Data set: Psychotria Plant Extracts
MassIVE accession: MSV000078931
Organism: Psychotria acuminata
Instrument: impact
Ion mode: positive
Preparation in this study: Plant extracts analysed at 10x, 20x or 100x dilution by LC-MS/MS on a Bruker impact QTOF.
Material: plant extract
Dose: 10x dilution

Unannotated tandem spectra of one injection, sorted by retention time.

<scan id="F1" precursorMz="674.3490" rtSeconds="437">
<peaks>
<p mz="152.0706" intensity="2"/>
<p mz="164.0716" intensity="30"/>
<p mz="165.0755" intensity="2"/>
<p mz="166.0864" intensity="4"/>
<p mz="178.0847" intensity="4"/>
<p mz="211.0957" intensity="2"/>
<p mz="220.1343" intensity="3"/>
<p mz="221.1277" intensity="3"/>
<p mz="222.1484" intensity="2"/>
<p mz="236.1635" intensity="5"/>
<p mz="266.1427" intensity="2"/>
<p mz="278.1396" intensity="100"/>
<p mz="279.1417" intensity="18"/>
<p mz="280.1534" intensity="11"/>
<p mz="281.1573" intensity="2"/>
<p mz="291.2044" intensity="8"/>
<p mz="292.1546" intensity="34"/>
<p mz="293.1571" intensity="4"/>
<p mz="335.1955" intensity="11"/>
<p mz="336.2014" intensity="2"/>
<p mz="352.1535" intensity="2"/>
<p mz="381.1789" intensity="2"/>
</peaks>
</scan>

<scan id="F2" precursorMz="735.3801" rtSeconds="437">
<peaks>
<p mz="144.0811" intensity="100"/>
<p mz="145.0842" intensity="11"/>
<p mz="164.0700" intensity="5"/>
<p mz="166.0870" intensity="3"/>
<p mz="196.0977" intensity="2"/>
<p mz="249.1410" intensity="2"/>
<p mz="254.1093" intensity="2"/>
<p mz="292.1548" intensity="2"/>
<p mz="307.1441" intensity="36"/>
<p mz="308.1500" intensity="9"/>
<p mz="309.1588" intensity="4"/>
<p mz="310.1642" intensity="31"/>
<p mz="311.1700" intensity="4"/>
<p mz="312.1270" intensity="3"/>
<p mz="314.1280" intensity="2"/>
<p mz="333.1537" intensity="2"/>
<p mz="335.1956" intensity="3"/>
<p mz="364.2035" intensity="4"/>
<p mz="447.1393" intensity="2"/>
<p mz="451.1832" intensity="3"/>
<p mz="452.1890" intensity="3"/>
<p mz="732.3229" intensity="2"/>
</peaks>
</scan>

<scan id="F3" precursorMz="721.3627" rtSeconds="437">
<peaks>
<p mz="121.0631" intensity="4"/>
<p mz="143.0717" intensity="7"/>
<p mz="144.0811" intensity="100"/>
<p mz="145.0854" intensity="7"/>
<p mz="152.0724" intensity="4"/>
<p mz="164.0701" intensity="5"/>
<p mz="278.1403" intensity="4"/>
<p mz="280.1636" intensity="6"/>
<p mz="291.2048" intensity="5"/>
<p mz="292.1546" intensity="10"/>
<p mz="307.1443" intensity="32"/>
<p mz="308.1492" intensity="11"/>
<p mz="309.1587" intensity="8"/>
<p mz="325.1556" intensity="13"/>
<p mz="326.1340" intensity="5"/>
<p mz="335.1992" intensity="11"/>
<p mz="342.1321" intensity="5"/>
<p mz="364.1620" intensity="4"/>
<p mz="369.1855" intensity="5"/>
<p mz="381.1846" intensity="7"/>
<p mz="401.1897" intensity="6"/>
<p mz="579.2946" intensity="4"/>
</peaks>
</scan>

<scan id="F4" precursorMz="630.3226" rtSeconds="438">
<peaks>
<p mz="139.0411" intensity="43"/>
<p mz="164.0725" intensity="26"/>
<p mz="170.0959" intensity="36"/>
<p mz="178.0820" intensity="28"/>
<p mz="208.1007" intensity="35"/>
<p mz="221.1437" intensity="28"/>
<p mz="227.1033" intensity="33"/>
<p mz="234.1124" intensity="34"/>
<p mz="235.1505" intensity="39"/>
<p mz="248.1640" intensity="27"/>
<p mz="255.1427" intensity="31"/>
<p mz="280.1208" intensity="26"/>
<p mz="307.1442" intensity="100"/>
<p mz="308.1475" intensity="45"/>
<p mz="309.1538" intensity="42"/>
<p mz="363.2082" intensity="37"/>
<p mz="377.2170" intensity="30"/>
<p mz="379.2341" intensity="30"/>
<p mz="414.1821" intensity="33"/>
<p mz="526.3017" intensity="41"/>
<p mz="586.3257" intensity="98"/>
<p mz="587.3224" intensity="39"/>
</peaks>
</scan>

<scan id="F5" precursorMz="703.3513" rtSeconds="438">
<peaks>
<p mz="144.0811" intensity="51"/>
<p mz="145.0856" intensity="12"/>
<p mz="164.0712" intensity="19"/>
<p mz="170.0963" intensity="12"/>
<p mz="178.0861" intensity="17"/>
<p mz="211.0969" intensity="12"/>
<p mz="236.1603" intensity="11"/>
<p mz="250.1460" intensity="11"/>
<p mz="278.1386" intensity="100"/>
<p mz="279.1436" intensity="17"/>
<p mz="280.1521" intensity="12"/>
<p mz="281.1312" intensity="12"/>
<p mz="291.2073" intensity="20"/>
<p mz="292.1538" intensity="98"/>
<p mz="293.1576" intensity="14"/>
<p mz="307.1420" intensity="21"/>
<p mz="310.1642" intensity="44"/>
<p mz="312.1207" intensity="15"/>
<p mz="326.1384" intensity="21"/>
<p mz="335.1970" intensity="64"/>
<p mz="630.3431" intensity="13"/>
<p mz="701.3367" intensity="36"/>
</peaks>
</scan>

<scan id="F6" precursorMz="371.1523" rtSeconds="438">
<peaks>
<p mz="127.0502" intensity="16"/>
<p mz="139.0373" intensity="15"/>
<p mz="142.1310" intensity="11"/>
<p mz="143.0694" intensity="28"/>
<p mz="144.0806" intensity="100"/>
<p mz="146.0621" intensity="17"/>
<p mz="153.0547" intensity="14"/>
<p mz="197.0659" intensity="11"/>
<p mz="209.1091" intensity="12"/>
<p mz="218.0796" intensity="15"/>
<p mz="235.0789" intensity="12"/>
<p mz="236.0686" intensity="13"/>
<p mz="262.0673" intensity="15"/>
<p mz="268.1400" intensity="11"/>
<p mz="279.1132" intensity="13"/>
<p mz="285.1052" intensity="13"/>
<p mz="291.1102" intensity="13"/>
<p mz="295.1196" intensity="16"/>
<p mz="317.1592" intensity="16"/>
<p mz="325.1185" intensity="13"/>
<p mz="337.1046" intensity="11"/>
<p mz="359.1150" intensity="14"/>
</peaks>
</scan>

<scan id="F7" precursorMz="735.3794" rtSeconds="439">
<peaks>
<p mz="117.0693" intensity="3"/>
<p mz="143.0737" intensity="2"/>
<p mz="144.0813" intensity="100"/>
<p mz="145.0845" intensity="15"/>
<p mz="164.0696" intensity="3"/>
<p mz="170.0967" intensity="2"/>
<p mz="279.1110" intensity="2"/>
<p mz="280.1544" intensity="2"/>
<p mz="281.1281" intensity="5"/>
<p mz="282.1366" intensity="3"/>
<p mz="307.1441" intensity="32"/>
<p mz="308.1454" intensity="6"/>
<p mz="309.1599" intensity="5"/>
<p mz="310.1631" intensity="8"/>
<p mz="311.1709" intensity="2"/>
<p mz="312.1244" intensity="3"/>
<p mz="349.1678" intensity="2"/>
<p mz="381.1802" intensity="2"/>
<p mz="451.1844" intensity="3"/>
<p mz="452.1906" intensity="3"/>
<p mz="732.3160" intensity="2"/>
<p mz="733.3209" intensity="2"/>
</peaks>
</scan>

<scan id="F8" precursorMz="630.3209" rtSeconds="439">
<peaks>
<p mz="130.0684" intensity="19"/>
<p mz="144.0810" intensity="33"/>
<p mz="164.0695" intensity="26"/>
<p mz="170.0989" intensity="20"/>
<p mz="208.1308" intensity="25"/>
<p mz="221.1439" intensity="25"/>
<p mz="227.1031" intensity="33"/>
<p mz="234.1067" intensity="27"/>
<p mz="235.1566" intensity="42"/>
<p mz="254.1457" intensity="21"/>
<p mz="277.1010" intensity="24"/>
<p mz="293.1239" intensity="22"/>
<p mz="307.1442" intensity="100"/>
<p mz="308.1458" intensity="28"/>
<p mz="309.1560" intensity="37"/>
<p mz="377.2235" intensity="20"/>
<p mz="379.2421" intensity="26"/>
<p mz="414.1747" intensity="28"/>
<p mz="484.2303" intensity="25"/>
<p mz="526.3104" intensity="24"/>
<p mz="554.2907" intensity="20"/>
<p mz="586.3321" intensity="33"/>
</peaks>
</scan>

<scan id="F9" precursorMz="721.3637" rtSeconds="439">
<peaks>
<p mz="144.0815" intensity="100"/>
<p mz="145.0863" intensity="18"/>
<p mz="166.0899" intensity="9"/>
<p mz="178.0876" intensity="8"/>
<p mz="250.1779" intensity="10"/>
<p mz="282.1240" intensity="8"/>
<p mz="292.1555" intensity="31"/>
<p mz="293.1529" intensity="17"/>
<p mz="307.1422" intensity="16"/>
<p mz="308.1396" intensity="9"/>
<p mz="309.1503" intensity="8"/>
<p mz="310.1616" intensity="16"/>
<p mz="324.1736" intensity="8"/>
<p mz="325.1527" intensity="30"/>
<p mz="326.1459" intensity="12"/>
<p mz="331.1411" intensity="10"/>
<p mz="335.1997" intensity="17"/>
<p mz="352.1549" intensity="12"/>
<p mz="364.2088" intensity="9"/>
<p mz="369.1805" intensity="10"/>
<p mz="381.1883" intensity="9"/>
<p mz="674.3304" intensity="8"/>
</peaks>
</scan>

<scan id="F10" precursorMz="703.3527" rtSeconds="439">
<peaks>
<p mz="144.0813" intensity="32"/>
<p mz="164.0699" intensity="32"/>
<p mz="165.0794" intensity="6"/>
<p mz="166.0888" intensity="9"/>
<p mz="178.0868" intensity="15"/>
<p mz="236.1655" intensity="9"/>
<p mz="264.1624" intensity="8"/>
<p mz="278.1383" intensity="100"/>
<p mz="279.1438" intensity="18"/>
<p mz="280.1525" intensity="19"/>
<p mz="281.1584" intensity="7"/>
<p mz="291.2043" intensity="10"/>
<p mz="292.1541" intensity="65"/>
<p mz="293.1609" intensity="7"/>
<p mz="307.1415" intensity="9"/>
<p mz="308.1459" intensity="7"/>
<p mz="310.1641" intensity="13"/>
<p mz="312.1248" intensity="13"/>
<p mz="335.1952" intensity="59"/>
<p mz="336.1946" intensity="6"/>
<p mz="352.1678" intensity="8"/>
<p mz="701.3337" intensity="23"/>
</peaks>
</scan>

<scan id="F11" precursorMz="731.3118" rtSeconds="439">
<peaks>
<p mz="143.0707" intensity="5"/>
<p mz="144.0809" intensity="100"/>
<p mz="145.0854" intensity="6"/>
<p mz="160.0767" intensity="6"/>
<p mz="237.1026" intensity="6"/>
<p mz="253.0970" intensity="10"/>
<p mz="263.1222" intensity="5"/>
<p mz="279.1135" intensity="21"/>
<p mz="281.1278" intensity="55"/>
<p mz="282.1316" intensity="14"/>
<p mz="297.1212" intensity="14"/>
<p mz="307.1446" intensity="38"/>
<p mz="308.1481" intensity="10"/>
<p mz="309.1599" intensity="5"/>
<p mz="333.1187" intensity="5"/>
<p mz="365.1484" intensity="8"/>
<p mz="367.1673" intensity="5"/>
<p mz="451.1888" intensity="52"/>
<p mz="452.1919" intensity="17"/>
<p mz="453.1864" intensity="5"/>
<p mz="457.2029" intensity="5"/>
<p mz="731.3028" intensity="20"/>
</peaks>
</scan>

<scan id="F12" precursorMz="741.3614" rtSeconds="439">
<peaks>
<p mz="131.0490" intensity="14"/>
<p mz="144.0801" intensity="25"/>
<p mz="145.0822" intensity="12"/>
<p mz="164.0710" intensity="30"/>
<p mz="178.0900" intensity="9"/>
<p mz="188.0718" intensity="11"/>
<p mz="208.0964" intensity="8"/>
<p mz="221.1317" intensity="11"/>
<p mz="240.1282" intensity="8"/>
<p mz="307.1534" intensity="9"/>
<p mz="310.1644" intensity="33"/>
<p mz="311.1656" intensity="16"/>
<p mz="312.1233" intensity="100"/>
<p mz="313.1250" intensity="22"/>
<p mz="314.1371" intensity="14"/>
<p mz="326.1344" intensity="16"/>
<p mz="349.1544" intensity="20"/>
<p mz="350.1587" intensity="12"/>
<p mz="369.1799" intensity="14"/>
<p mz="419.1943" intensity="28"/>
<p mz="421.2112" intensity="50"/>
<p mz="422.2119" intensity="19"/>
</peaks>
</scan>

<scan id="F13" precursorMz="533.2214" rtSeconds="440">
<peaks>
<p mz="99.8543" intensity="4"/>
<p mz="143.0745" intensity="12"/>
<p mz="143.9234" intensity="4"/>
<p mz="144.0818" intensity="100"/>
<p mz="145.0851" intensity="17"/>
<p mz="157.0507" intensity="5"/>
<p mz="158.0625" intensity="5"/>
<p mz="164.0681" intensity="6"/>
<p mz="170.0943" intensity="6"/>
<p mz="236.0908" intensity="5"/>
<p mz="265.0919" intensity="7"/>
<p mz="279.1097" intensity="7"/>
<p mz="285.1062" intensity="5"/>
<p mz="306.8487" intensity="5"/>
<p mz="307.1432" intensity="20"/>
<p mz="308.1445" intensity="7"/>
<p mz="309.1540" intensity="6"/>
<p mz="329.1222" intensity="4"/>
<p mz="337.1404" intensity="5"/>
<p mz="343.6609" intensity="5"/>
<p mz="440.9897" intensity="4"/>
<p mz="474.2010" intensity="4"/>
</peaks>
</scan>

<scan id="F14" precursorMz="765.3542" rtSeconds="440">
<peaks>
<p mz="144.0811" intensity="38"/>
<p mz="146.0598" intensity="18"/>
<p mz="178.0868" intensity="23"/>
<p mz="188.0705" intensity="100"/>
<p mz="189.0711" intensity="14"/>
<p mz="197.1051" intensity="10"/>
<p mz="221.1284" intensity="23"/>
<p mz="229.0999" intensity="8"/>
<p mz="240.1241" intensity="9"/>
<p mz="263.1151" intensity="8"/>
<p mz="281.1286" intensity="23"/>
<p mz="293.1458" intensity="8"/>
<p mz="297.1199" intensity="8"/>
<p mz="307.1500" intensity="8"/>
<p mz="349.1507" intensity="8"/>
<p mz="351.1317" intensity="26"/>
<p mz="364.1878" intensity="8"/>
<p mz="365.1489" intensity="10"/>
<p mz="408.1915" intensity="29"/>
<p mz="451.1880" intensity="11"/>
<p mz="483.2077" intensity="10"/>
<p mz="763.3268" intensity="11"/>
</peaks>
</scan>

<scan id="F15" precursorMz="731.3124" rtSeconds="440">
<peaks>
<p mz="141.0495" intensity="9"/>
<p mz="144.0809" intensity="100"/>
<p mz="188.0720" intensity="9"/>
<p mz="223.0819" intensity="10"/>
<p mz="264.1174" intensity="9"/>
<p mz="279.1079" intensity="22"/>
<p mz="281.1292" intensity="46"/>
<p mz="282.1339" intensity="13"/>
<p mz="305.1184" intensity="10"/>
<p mz="307.1420" intensity="31"/>
<p mz="309.1566" intensity="12"/>
<p mz="333.1282" intensity="13"/>
<p mz="349.1566" intensity="9"/>
<p mz="350.1557" intensity="10"/>
<p mz="351.1668" intensity="9"/>
<p mz="369.1700" intensity="9"/>
<p mz="377.1836" intensity="9"/>
<p mz="405.1773" intensity="9"/>
<p mz="451.1863" intensity="58"/>
<p mz="452.1923" intensity="32"/>
<p mz="699.3098" intensity="10"/>
<p mz="731.3101" intensity="11"/>
</peaks>
</scan>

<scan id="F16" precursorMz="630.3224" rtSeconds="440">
<peaks>
<p mz="144.0808" intensity="10"/>
<p mz="164.0716" intensity="10"/>
<p mz="170.0992" intensity="14"/>
<p mz="171.1047" intensity="13"/>
<p mz="206.1194" intensity="11"/>
<p mz="208.1301" intensity="12"/>
<p mz="227.1049" intensity="11"/>
<p mz="233.1385" intensity="10"/>
<p mz="234.1133" intensity="11"/>
<p mz="235.1577" intensity="19"/>
<p mz="236.0968" intensity="13"/>
<p mz="236.1609" intensity="13"/>
<p mz="280.1582" intensity="12"/>
<p mz="281.1279" intensity="12"/>
<p mz="307.1442" intensity="100"/>
<p mz="308.1444" intensity="22"/>
<p mz="309.1505" intensity="15"/>
<p mz="347.2104" intensity="11"/>
<p mz="363.2060" intensity="32"/>
<p mz="364.2022" intensity="13"/>
<p mz="379.2360" intensity="20"/>
<p mz="586.3281" intensity="11"/>
</peaks>
</scan>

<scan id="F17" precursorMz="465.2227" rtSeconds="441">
<peaks>
<p mz="139.0449" intensity="44"/>
<p mz="144.0814" intensity="100"/>
<p mz="145.0848" intensity="18"/>
<p mz="149.0589" intensity="24"/>
<p mz="152.0455" intensity="15"/>
<p mz="153.0977" intensity="15"/>
<p mz="179.0750" intensity="20"/>
<p mz="182.1016" intensity="15"/>
<p mz="194.0878" intensity="17"/>
<p mz="197.1084" intensity="20"/>
<p mz="206.0843" intensity="14"/>
<p mz="208.0973" intensity="35"/>
<p mz="209.1306" intensity="19"/>
<p mz="211.0918" intensity="18"/>
<p mz="222.0952" intensity="22"/>
<p mz="234.0975" intensity="23"/>
<p mz="240.1348" intensity="15"/>
<p mz="264.1303" intensity="21"/>
<p mz="283.1244" intensity="25"/>
<p mz="290.1199" intensity="22"/>
<p mz="340.1495" intensity="21"/>
<p mz="351.1652" intensity="31"/>
</peaks>
</scan>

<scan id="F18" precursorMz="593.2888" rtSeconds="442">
<peaks>
<p mz="123.0487" intensity="17"/>
<p mz="139.0399" intensity="40"/>
<p mz="144.0815" intensity="19"/>
<p mz="155.0730" intensity="18"/>
<p mz="165.0546" intensity="42"/>
<p mz="169.0872" intensity="17"/>
<p mz="170.0973" intensity="49"/>
<p mz="171.0998" intensity="14"/>
<p mz="179.0719" intensity="15"/>
<p mz="190.0875" intensity="17"/>
<p mz="197.0809" intensity="37"/>
<p mz="208.0970" intensity="29"/>
<p mz="211.0934" intensity="15"/>
<p mz="240.1236" intensity="15"/>
<p mz="320.1269" intensity="33"/>
<p mz="334.1447" intensity="20"/>
<p mz="352.1534" intensity="35"/>
<p mz="353.1550" intensity="18"/>
<p mz="384.1804" intensity="100"/>
<p mz="385.1823" intensity="28"/>
<p mz="561.2591" intensity="77"/>
<p mz="562.2657" intensity="55"/>
</peaks>
</scan>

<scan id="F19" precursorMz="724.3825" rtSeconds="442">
<peaks>
<p mz="144.0827" intensity="100"/>
<p mz="145.0854" intensity="30"/>
<p mz="170.0996" intensity="15"/>
<p mz="178.0833" intensity="21"/>
<p mz="266.1104" intensity="16"/>
<p mz="280.1526" intensity="67"/>
<p mz="281.1309" intensity="15"/>
<p mz="281.1521" intensity="17"/>
<p mz="291.2042" intensity="29"/>
<p mz="292.1540" intensity="73"/>
<p mz="294.1689" intensity="21"/>
<p mz="307.1449" intensity="17"/>
<p mz="310.1656" intensity="16"/>
<p mz="325.1181" intensity="17"/>
<p mz="326.1372" intensity="23"/>
<p mz="329.1322" intensity="24"/>
<p mz="335.1967" intensity="89"/>
<p mz="336.2017" intensity="24"/>
<p mz="352.1523" intensity="21"/>
<p mz="401.1840" intensity="66"/>
<p mz="529.2310" intensity="15"/>
<p mz="682.3469" intensity="14"/>
</peaks>
</scan>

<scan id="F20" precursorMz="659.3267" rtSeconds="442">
<peaks>
<p mz="138.0605" intensity="12"/>
<p mz="144.0814" intensity="100"/>
<p mz="145.0855" intensity="16"/>
<p mz="178.0840" intensity="18"/>
<p mz="190.0855" intensity="15"/>
<p mz="208.0980" intensity="13"/>
<p mz="211.0943" intensity="20"/>
<p mz="221.1445" intensity="12"/>
<p mz="222.1518" intensity="19"/>
<p mz="266.1422" intensity="22"/>
<p mz="278.1384" intensity="21"/>
<p mz="279.1392" intensity="13"/>
<p mz="292.1459" intensity="15"/>
<p mz="307.1435" intensity="61"/>
<p mz="349.1492" intensity="19"/>
<p mz="352.1607" intensity="17"/>
<p mz="389.2190" intensity="17"/>
<p mz="390.2176" intensity="16"/>
<p mz="484.2224" intensity="38"/>
<p mz="485.2187" intensity="21"/>
<p mz="617.3423" intensity="13"/>
<p mz="659.3331" intensity="19"/>
</peaks>
</scan>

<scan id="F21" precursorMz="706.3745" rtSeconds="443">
<peaks>
<p mz="144.0813" intensity="22"/>
<p mz="164.0696" intensity="8"/>
<p mz="178.0863" intensity="16"/>
<p mz="278.1392" intensity="29"/>
<p mz="279.1411" intensity="6"/>
<p mz="280.1544" intensity="11"/>
<p mz="291.2063" intensity="14"/>
<p mz="292.1546" intensity="100"/>
<p mz="292.2110" intensity="5"/>
<p mz="293.1582" intensity="12"/>
<p mz="307.1451" intensity="9"/>
<p mz="308.1481" intensity="4"/>
<p mz="310.1651" intensity="16"/>
<p mz="311.1655" intensity="5"/>
<p mz="312.1215" intensity="9"/>
<p mz="324.1787" intensity="7"/>
<p mz="326.1391" intensity="4"/>
<p mz="335.1978" intensity="52"/>
<p mz="336.2001" intensity="15"/>
<p mz="484.2217" intensity="6"/>
<p mz="599.3053" intensity="5"/>
<p mz="703.2537" intensity="5"/>
</peaks>
</scan>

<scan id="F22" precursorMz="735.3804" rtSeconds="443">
<peaks>
<p mz="143.0712" intensity="3"/>
<p mz="144.0815" intensity="100"/>
<p mz="145.0846" intensity="12"/>
<p mz="196.0992" intensity="2"/>
<p mz="268.1470" intensity="2"/>
<p mz="281.1305" intensity="2"/>
<p mz="282.1288" intensity="2"/>
<p mz="292.1544" intensity="2"/>
<p mz="307.1447" intensity="39"/>
<p mz="308.1476" intensity="8"/>
<p mz="309.1594" intensity="6"/>
<p mz="310.1657" intensity="9"/>
<p mz="326.1418" intensity="2"/>
<p mz="331.1520" intensity="2"/>
<p mz="333.1616" intensity="2"/>
<p mz="335.1949" intensity="2"/>
<p mz="349.1637" intensity="2"/>
<p mz="364.2036" intensity="2"/>
<p mz="369.1834" intensity="2"/>
<p mz="381.1862" intensity="2"/>
<p mz="560.2769" intensity="2"/>
<p mz="733.3044" intensity="2"/>
</peaks>
</scan>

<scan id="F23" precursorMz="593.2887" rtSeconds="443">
<peaks>
<p mz="139.0396" intensity="38"/>
<p mz="144.0815" intensity="25"/>
<p mz="165.0566" intensity="22"/>
<p mz="170.0972" intensity="100"/>
<p mz="171.0998" intensity="23"/>
<p mz="179.0701" intensity="55"/>
<p mz="188.0772" intensity="17"/>
<p mz="190.0928" intensity="23"/>
<p mz="208.0961" intensity="39"/>
<p mz="222.1132" intensity="20"/>
<p mz="223.1125" intensity="21"/>
<p mz="240.1178" intensity="21"/>
<p mz="276.1017" intensity="19"/>
<p mz="292.1401" intensity="17"/>
<p mz="334.1401" intensity="19"/>
<p mz="352.1521" intensity="54"/>
<p mz="353.1563" intensity="33"/>
<p mz="354.1708" intensity="22"/>
<p mz="384.1783" intensity="59"/>
<p mz="385.1845" intensity="47"/>
<p mz="561.2543" intensity="77"/>
<p mz="562.2578" intensity="42"/>
</peaks>
</scan>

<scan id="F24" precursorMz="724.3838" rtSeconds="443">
<peaks>
<p mz="144.0800" intensity="49"/>
<p mz="145.0846" intensity="17"/>
<p mz="178.0876" intensity="18"/>
<p mz="192.1012" intensity="13"/>
<p mz="222.1127" intensity="14"/>
<p mz="234.1468" intensity="12"/>
<p mz="280.1525" intensity="35"/>
<p mz="281.1279" intensity="12"/>
<p mz="291.2078" intensity="30"/>
<p mz="292.1549" intensity="100"/>
<p mz="293.1566" intensity="12"/>
<p mz="294.1712" intensity="24"/>
<p mz="302.1165" intensity="11"/>
<p mz="309.1616" intensity="15"/>
<p mz="315.1098" intensity="14"/>
<p mz="335.1972" intensity="60"/>
<p mz="336.1978" intensity="21"/>
<p mz="352.1522" intensity="31"/>
<p mz="369.1751" intensity="13"/>
<p mz="401.1808" intensity="35"/>
<p mz="529.2368" intensity="19"/>
<p mz="681.3118" intensity="20"/>
</peaks>
</scan>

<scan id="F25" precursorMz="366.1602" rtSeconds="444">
<peaks>
<p mz="95.0493" intensity="16"/>
<p mz="117.0577" intensity="19"/>
<p mz="141.0536" intensity="12"/>
<p mz="142.0659" intensity="16"/>
<p mz="143.0707" intensity="36"/>
<p mz="144.0808" intensity="100"/>
<p mz="145.0845" intensity="27"/>
<p mz="160.0694" intensity="14"/>
<p mz="168.0792" intensity="24"/>
<p mz="169.0784" intensity="25"/>
<p mz="219.0848" intensity="18"/>
<p mz="221.1056" intensity="15"/>
<p mz="235.0957" intensity="13"/>
<p mz="247.1254" intensity="15"/>
<p mz="248.1374" intensity="25"/>
<p mz="250.1171" intensity="15"/>
<p mz="251.1165" intensity="20"/>
<p mz="274.1102" intensity="15"/>
<p mz="275.1204" intensity="31"/>
<p mz="279.1153" intensity="29"/>
<p mz="315.1097" intensity="14"/>
<p mz="316.1129" intensity="16"/>
</peaks>
</scan>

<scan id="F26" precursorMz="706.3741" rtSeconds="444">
<peaks>
<p mz="131.0504" intensity="4"/>
<p mz="144.0820" intensity="14"/>
<p mz="164.0712" intensity="8"/>
<p mz="166.0855" intensity="4"/>
<p mz="178.0868" intensity="12"/>
<p mz="196.0957" intensity="6"/>
<p mz="220.1320" intensity="4"/>
<p mz="221.1281" intensity="7"/>
<p mz="278.1396" intensity="12"/>
<p mz="280.1524" intensity="7"/>
<p mz="291.2061" intensity="15"/>
<p mz="292.1555" intensity="100"/>
<p mz="293.1581" intensity="13"/>
<p mz="307.1445" intensity="7"/>
<p mz="310.1649" intensity="30"/>
<p mz="311.1677" intensity="7"/>
<p mz="312.1234" intensity="35"/>
<p mz="313.1249" intensity="4"/>
<p mz="324.1813" intensity="5"/>
<p mz="335.1966" intensity="58"/>
<p mz="336.2002" intensity="10"/>
<p mz="381.1800" intensity="4"/>
</peaks>
</scan>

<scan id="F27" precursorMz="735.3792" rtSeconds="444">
<peaks>
<p mz="143.0730" intensity="4"/>
<p mz="143.8988" intensity="1"/>
<p mz="144.0812" intensity="100"/>
<p mz="145.0849" intensity="10"/>
<p mz="164.0705" intensity="2"/>
<p mz="170.1014" intensity="2"/>
<p mz="188.0753" intensity="1"/>
<p mz="196.0947" intensity="1"/>
<p mz="248.1098" intensity="1"/>
<p mz="279.1091" intensity="2"/>
<p mz="281.1260" intensity="4"/>
<p mz="307.1444" intensity="47"/>
<p mz="308.1465" intensity="10"/>
<p mz="309.1583" intensity="3"/>
<p mz="310.1634" intensity="6"/>
<p mz="311.1770" intensity="1"/>
<p mz="326.1350" intensity="3"/>
<p mz="364.1997" intensity="2"/>
<p mz="367.1678" intensity="1"/>
<p mz="369.1775" intensity="1"/>
<p mz="413.2033" intensity="2"/>
<p mz="735.3839" intensity="2"/>
</peaks>
</scan>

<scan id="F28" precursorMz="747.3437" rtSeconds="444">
<peaks>
<p mz="118.0664" intensity="7"/>
<p mz="144.0807" intensity="23"/>
<p mz="146.0605" intensity="29"/>
<p mz="164.0693" intensity="11"/>
<p mz="178.0854" intensity="22"/>
<p mz="188.0707" intensity="100"/>
<p mz="189.0755" intensity="13"/>
<p mz="221.1290" intensity="37"/>
<p mz="222.1318" intensity="8"/>
<p mz="293.1294" intensity="11"/>
<p mz="307.1449" intensity="7"/>
<p mz="351.1309" intensity="11"/>
<p mz="352.1534" intensity="12"/>
<p mz="353.1523" intensity="10"/>
<p mz="364.1987" intensity="10"/>
<p mz="365.1493" intensity="11"/>
<p mz="381.1835" intensity="18"/>
<p mz="408.1899" intensity="24"/>
<p mz="409.1960" intensity="9"/>
<p mz="421.2127" intensity="27"/>
<p mz="422.2180" intensity="14"/>
<p mz="745.3163" intensity="22"/>
</peaks>
</scan>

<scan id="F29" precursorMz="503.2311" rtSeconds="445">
<peaks>
<p mz="118.0628" intensity="32"/>
<p mz="130.0653" intensity="22"/>
<p mz="139.0389" intensity="100"/>
<p mz="140.0711" intensity="13"/>
<p mz="141.0568" intensity="15"/>
<p mz="143.0747" intensity="14"/>
<p mz="144.0812" intensity="60"/>
<p mz="146.0592" intensity="24"/>
<p mz="149.0613" intensity="18"/>
<p mz="151.0397" intensity="15"/>
<p mz="154.0861" intensity="24"/>
<p mz="156.0817" intensity="17"/>
<p mz="158.0975" intensity="12"/>
<p mz="170.0942" intensity="23"/>
<p mz="188.0711" intensity="38"/>
<p mz="220.1144" intensity="19"/>
<p mz="222.1215" intensity="13"/>
<p mz="250.1497" intensity="14"/>
<p mz="264.1033" intensity="27"/>
<p mz="302.1179" intensity="13"/>
<p mz="308.1301" intensity="16"/>
<p mz="349.1565" intensity="14"/>
</peaks>
</scan>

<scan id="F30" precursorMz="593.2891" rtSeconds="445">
<peaks>
<p mz="139.0386" intensity="33"/>
<p mz="144.0800" intensity="15"/>
<p mz="147.0466" intensity="15"/>
<p mz="153.0534" intensity="20"/>
<p mz="170.0959" intensity="53"/>
<p mz="171.1055" intensity="16"/>
<p mz="179.0709" intensity="31"/>
<p mz="190.0876" intensity="24"/>
<p mz="208.1001" intensity="21"/>
<p mz="211.0982" intensity="24"/>
<p mz="222.0857" intensity="17"/>
<p mz="222.1132" intensity="22"/>
<p mz="240.1287" intensity="16"/>
<p mz="292.1253" intensity="14"/>
<p mz="302.1108" intensity="15"/>
<p mz="320.1309" intensity="14"/>
<p mz="352.1538" intensity="50"/>
<p mz="384.1811" intensity="31"/>
<p mz="385.1832" intensity="15"/>
<p mz="561.2629" intensity="100"/>
<p mz="562.2458" intensity="24"/>
<p mz="564.2754" intensity="15"/>
</peaks>
</scan>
